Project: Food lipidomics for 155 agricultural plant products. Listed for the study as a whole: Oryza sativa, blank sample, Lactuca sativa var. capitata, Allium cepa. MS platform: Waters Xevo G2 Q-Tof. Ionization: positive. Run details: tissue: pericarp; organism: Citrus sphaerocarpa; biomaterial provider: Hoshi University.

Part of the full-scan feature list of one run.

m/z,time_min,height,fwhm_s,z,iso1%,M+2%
170.1354,7.16,6.9e2,2,-,-,-
1021.8163,7.16,6.6e2,5,-,-,-
849.7829,7.16,4.5e2,4,-,-,-
905.7288,7.17,1.3e3,5,-,-,-
776.6686,7.17,4.5e2,4,-,-,-
847.7751,7.17,4.3e2,4,-,-,-
967.8483,7.17,3.7e2,4,-,-,-
914.6373,7.17,3.5e2,3,-,-,-
948.7523,7.17,3.1e2,3,-,-,-
964.7508,7.18,8.6e2,4,1,67,-
981.5895,7.18,6.3e2,4,-,-,-
966.8235,7.18,4.7e2,6,-,-,-
714.5073,7.18,3.8e2,8,-,-,-
911.6551,7.20,1.4e3,5,1,66,28
628.5643,7.20,1.1e3,5,1,47,-
1020.8209,7.20,8.9e2,4,-,-,-
611.5422,7.20,3.3e2,4,-,-,-
544.4878,7.21,4.0e2,5,-,-,-
561.4983,7.22,4.6e2,11,-,-,-
962.7586,7.22,4.5e2,2,-,-,-
756.5511,7.22,3.7e2,4,-,-,-
626.5851,7.23,8.2e2,4,1,64,-
149.0220,7.23,5.4e2,5,-,-,-
626.5950,7.24,5.6e2,5,-,-,-
948.7702,7.24,3.3e2,3,-,-,-
938.7956,7.24,3.2e2,3,-,-,-
139.1259,7.24,3.1e2,6,-,-,-
852.7236,7.25,7.3e2,5,-,-,-
906.7538,7.25,5.4e2,9,-,-,-
871.5555,7.25,4.9e2,4,-,-,-
973.6051,7.26,1.2e3,5,1,33,-
924.7842,7.26,6.5e2,2,-,-,-
129.1029,7.26,4.2e2,7,-,-,-
972.6074,7.26,7.5e2,2,-,-,-
736.6806,7.26,5.2e2,4,-,-,-
994.8015,7.26,4.0e2,5,-,-,-
920.7582,7.27,1.2e3,7,-,-,-
852.6989,7.27,1.1e3,3,1,70,-
871.5730,7.27,8.7e2,14,-,-,-
736.6884,7.27,8.1e2,3,-,-,-
